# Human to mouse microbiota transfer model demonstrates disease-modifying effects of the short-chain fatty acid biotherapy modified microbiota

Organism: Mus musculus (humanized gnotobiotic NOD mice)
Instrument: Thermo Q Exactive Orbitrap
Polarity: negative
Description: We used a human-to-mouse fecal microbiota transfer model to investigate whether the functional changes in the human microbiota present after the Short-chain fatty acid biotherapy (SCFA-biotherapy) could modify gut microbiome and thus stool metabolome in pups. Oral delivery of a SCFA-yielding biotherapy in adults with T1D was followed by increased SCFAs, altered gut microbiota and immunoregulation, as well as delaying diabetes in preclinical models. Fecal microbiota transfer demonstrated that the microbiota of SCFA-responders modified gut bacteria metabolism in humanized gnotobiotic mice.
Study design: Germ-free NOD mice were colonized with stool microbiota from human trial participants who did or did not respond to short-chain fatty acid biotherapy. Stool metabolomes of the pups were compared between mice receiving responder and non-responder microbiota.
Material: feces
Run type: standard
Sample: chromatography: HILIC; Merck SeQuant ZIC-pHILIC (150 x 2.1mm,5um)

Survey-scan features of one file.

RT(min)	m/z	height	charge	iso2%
5.97	312.0998	4.5e4	-	-
5.97	306.8968	3.6e4	-	-
5.98	149.0009	1.2e5	-	-
5.98	91.0318	9.7e4	-	-
5.98	91.0108	8.5e4	-	-
5.98	225.7960	6.6e4	-	-
5.98	295.9068	6.1e4	-	-
5.98	220.9362	5.5e4	-	-
5.98	426.8594	4.9e4	-	-
5.98	185.6075	4.9e4	-	-
5.98	336.8989	3.4e4	-	-
5.98	435.8472	3.4e4	-	-
5.98	451.2954	3.3e4	-	-
6.00	288.8966	5.8e4	-	-
6.00	117.0194	4.3e4	-	-
6.00	223.0284	3.8e4	-	-
6.00	196.8665	3.3e4	-	-
6.02	200.9419	7.2e4	-	-
6.02	540.8147	4.5e4	-	-
6.03	121.0444	4.8e4	-	-
6.03	326.8514	3.9e4	-	-
6.03	359.1019	3.2e4	-	-
6.05	124.0483	7.4e4	-	-
6.05	248.9730	3.8e4	-	-
6.06	367.8815	6.8e4	-	-
6.06	368.8696	4.3e4	-	-
6.08	172.9579	6.8e4	-	-
6.08	718.7591	4.2e4	-	-
6.08	402.8719	3.9e4	-	-
6.09	167.9317	6.1e4	-	-
6.09	181.0870	3.9e4	-	-
6.09	206.9113	3.2e4	-	-
6.11	131.0633	9.8e4	-	-
6.11	126.9049	9.0e4	-	-
6.11	149.0147	8.7e4	-	-
6.11	290.0294	5.5e4	-	-
6.11	457.9373	4.9e4	-	-
6.11	185.6075	4.3e4	-	-
6.11	344.8779	4.0e4	-	-
6.11	102.0559	3.9e4	-	-
6.11	554.8051	3.4e4	-	-
6.11	284.0923	3.3e4	-	-
6.13	101.9808	1.1e5	-	-
6.13	185.9632	5.6e4	-	-
6.13	194.8684	3.7e4	-	-
6.14	397.8595	3.5e4	-	-
6.16	102.9898	3.8e4	-	-
6.17	109.0406	1.4e5	-	-
6.17	107.0362	1.3e5	-	-
6.17	132.0565	8.1e4	-	-
6.17	111.0563	5.9e4	-	-
6.17	120.0566	5.5e4	-	-
6.17	121.0517	5.2e4	-	-
6.17	97.0406	4.7e4	-	-
6.17	110.0359	4.5e4	-	-
6.17	138.0672	3.9e4	-	-
6.17	212.0752	3.3e4	-	-
6.19	127.0765	3.8e4	-	-
6.20	121.0386	7.1e4	-	-
6.20	149.0375	4.7e4	-	-
6.24	131.0908	3.4e4	-	-
6.28	145.9706	7.0e4	-	-
6.30	135.9709	8.6e4	-	-
6.31	107.0362	1.0e5	-	-
6.33	286.8905	5.2e4	-	-
6.35	121.0222	5.0e4	-	-
6.36	462.8680	3.3e4	-	-
6.38	131.0862	7.6e4	-	-
6.38	121.0176	7.0e4	-	-
6.38	295.1817	3.7e4	-	-
6.41	107.0362	9.2e4	-	-
6.41	133.0508	8.1e4	-	-
6.41	699.4779	6.8e4	-	-
6.41	121.0153	5.8e4	-	-
6.41	134.0363	3.9e4	-	-
6.41	110.0360	3.4e4	-	-
6.41	124.0516	3.3e4	-	-
6.46	375.8688	4.0e4	-	-
6.46	260.9287	3.9e4	-	-
6.47	409.2862	3.9e4	-	-
6.47	517.3313	3.6e4	-	-
6.47	164.8998	3.4e4	-	-
6.49	132.9293	8.2e4	-	-
6.49	123.0562	3.7e4	-	-
6.50	173.0822	3.8e4	-	-
6.50	289.1593	3.7e4	-	-
6.52	495.2918	5.3e4	-	-
6.54	762.4800	5.0e4	-	-
6.54	227.0924	4.0e4	-	-
6.54	169.0870	3.4e4	-	-
6.55	408.2834	2.0e5	-	-
6.55	473.3103	1.5e5	-	-
6.55	171.1390	9.3e4	-	-
6.55	261.1368	5.6e4	-	-
6.57	348.8830	5.1e4	-	-
6.57	269.2120	3.4e4	-	-
6.58	130.9311	1.6e5	-	-
6.58	100.0484	1.6e5	-	-
6.58	108.9961	1.1e5	-	-
6.58	110.0246	6.5e4	-	-
